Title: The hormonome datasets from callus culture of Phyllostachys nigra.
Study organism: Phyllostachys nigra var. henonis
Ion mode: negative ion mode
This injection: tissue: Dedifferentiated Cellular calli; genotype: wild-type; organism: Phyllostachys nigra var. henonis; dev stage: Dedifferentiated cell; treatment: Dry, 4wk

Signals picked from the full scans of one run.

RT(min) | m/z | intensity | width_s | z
9.64 | 174.041 | 2.3e3 | 11 | -
9.65 | 174.078 | 8.7e2 | 8 | -
9.68 | 179.014 | 2.3e4 | 61 | -
9.69 | 179.119 | 2.1e4 | 6 | -
9.73 | 179.091 | 1.1e4 | 6 | -
9.79 | 174.092 | 9.4e2 | 2 | -
9.82 | 174.085 | 1.2e5 | 8 | -
9.82 | 179.091 | 3.0e3 | 2 | -
9.87 | 174.122 | 6.9e3 | 7 | -
9.89 | 179.056 | 7.2e3 | 81 | -
9.91 | 174.097 | 1.4e3 | 9 | -
9.92 | 174.049 | 1.1e3 | 9 | -
9.96 | 173.995 | 5.9e2 | 2 | -
9.96 | 178.978 | 1.9e4 | 61 | -
10.00 | 179.108 | 1.9e3 | 17 | -
10.01 | 174.020 | 1.8e3 | 24 | -
10.06 | 179.035 | 1.4e5 | 11 | -
10.08 | 179.083 | 1.7e3 | 10 | -
10.10 | 174.049 | 1.5e3 | 3 | -
10.11 | 179.048 | 4.1e4 | 8 | -
10.15 | 179.040 | 1.1e3 | 3 | -
10.20 | 179.002 | 1.3e4 | 6 | -
10.20 | 179.010 | 8.3e3 | 57 | -
10.24 | 174.079 | 6.5e2 | 3 | -
10.25 | 174.049 | 1.4e3 | 5 | -
10.27 | 179.119 | 5.3e4 | 6 | -
10.28 | 174.097 | 2.0e3 | 10 | -
10.34 | 179.046 | 2.1e3 | 18 | -
10.39 | 174.122 | 5.2e3 | 8 | -
10.41 | 179.072 | 3.9e4 | 10 | -
10.50 | 179.119 | 8.0e2 | 3 | -
10.53 | 179.079 | 1.8e3 | 2 | -
10.59 | 179.088 | 3.9e5 | 8 | -
10.63 | 174.085 | 8.9e4 | 10 | -
10.66 | 174.078 | 1.3e3 | 10 | -
10.66 | 174.110 | 9.8e2 | 4 | -
10.71 | 174.056 | 1.3e4 | 9 | -
10.78 | 179.108 | 1.6e3 | 19 | -
10.80 | 174.077 | 9.1e2 | 2 | -
10.81 | 179.030 | 6.5e2 | 2 | -
10.89 | 178.999 | 4.5e3 | 76 | -
11.01 | 179.072 | 3.8e5 | 9 | -
11.03 | 174.110 | 2.1e3 | 8 | -
11.04 | 178.994 | 3.6e3 | 100 | -
11.11 | 179.082 | 1.3e3 | 3 | -
11.13 | 174.078 | 4.0e3 | 7 | -
11.16 | 179.063 | 1.7e3 | 2 | -
11.19 | 179.063 | 3.0e3 | 4 | -
11.21 | 179.081 | 2.1e3 | 3 | -
11.21 | 174.092 | 8.3e2 | 2 | -
11.24 | 179.082 | 1.6e3 | 4 | -
11.27 | 174.092 | 9.4e2 | 6 | -
11.34 | 179.027 | 3.2e3 | 3 | -
11.34 | 174.049 | 1.3e3 | 13 | -
11.37 | 179.035 | 6.6e5 | 8 | -
11.40 | 174.020 | 1.9e3 | 14 | -
11.42 | 179.108 | 1.8e3 | 29 | -
11.48 | 179.083 | 1.0e3 | 2 | -
11.53 | 269.123 | 2.0e3 | 13 | -
11.54 | 269.060 | 2.2e3 | 8 | -
11.54 | 263.140 | 1.3e3 | 7 | -
11.60 | 269.249 | 1.2e3 | 2 | -
11.61 | 269.078 | 1.3e3 | 3 | -
11.63 | 269.006 | 1.5e3 | 3 | -
11.64 | 263.093 | 2.6e4 | 10 | -
11.68 | 269.067 | 2.8e3 | 27 | -
11.70 | 263.042 | 1.2e3 | 4 | -
11.71 | 263.056 | 4.0e3 | 17 | -
11.73 | 269.114 | 1.3e3 | 3 | -
11.81 | 269.059 | 2.1e3 | 7 | -
11.83 | 263.140 | 2.5e3 | 11 | -
11.83 | 263.042 | 1.4e3 | 7 | -
11.84 | 269.115 | 1.4e3 | 4 | -
11.87 | 269.123 | 1.7e3 | 6 | -
11.87 | 263.035 | 3.1e3 | 40 | -
11.89 | 269.159 | 1.0e3 | 2 | -
11.92 | 269.249 | 1.5e3 | 4 | -
11.93 | 269.088 | 4.8e3 | 35 | -
11.95 | 269.115 | 1.3e3 | 4 | -
12.01 | 263.041 | 1.8e3 | 3 | -
12.05 | 269.167 | 9.7e3 | 5 | -
12.05 | 269.249 | 1.6e3 | 3 | -
12.09 | 263.042 | 1.4e3 | 4 | -
12.10 | 269.212 | 6.3e3 | 179 | -
12.11 | 269.115 | 3.6e3 | 8 | -
12.12 | 263.129 | 3.4e4 | 7 | -
12.12 | 269.094 | 7.2e3 | 4 | -
12.14 | 269.078 | 1.7e3 | 5 | -
12.14 | 269.249 | 1.4e3 | 4 | -
12.14 | 263.140 | 2.9e3 | 4 | -
12.15 | 269.005 | 1.0e3 | 3 | -
12.15 | 263.113 | 9.2e3 | 8 | -
12.18 | 263.140 | 2.7e3 | 5 | -
12.18 | 269.103 | 2.0e5 | 11 | -
12.21 | 263.077 | 1.2e4 | 14 | -
12.24 | 269.088 | 5.5e3 | 13 | -
12.24 | 263.041 | 1.2e3 | 2 | -
12.25 | 269.115 | 2.6e3 | 2 | -
12.26 | 269.176 | 1.4e4 | 8 | -
12.28 | 269.249 | 1.4e3 | 3 | -
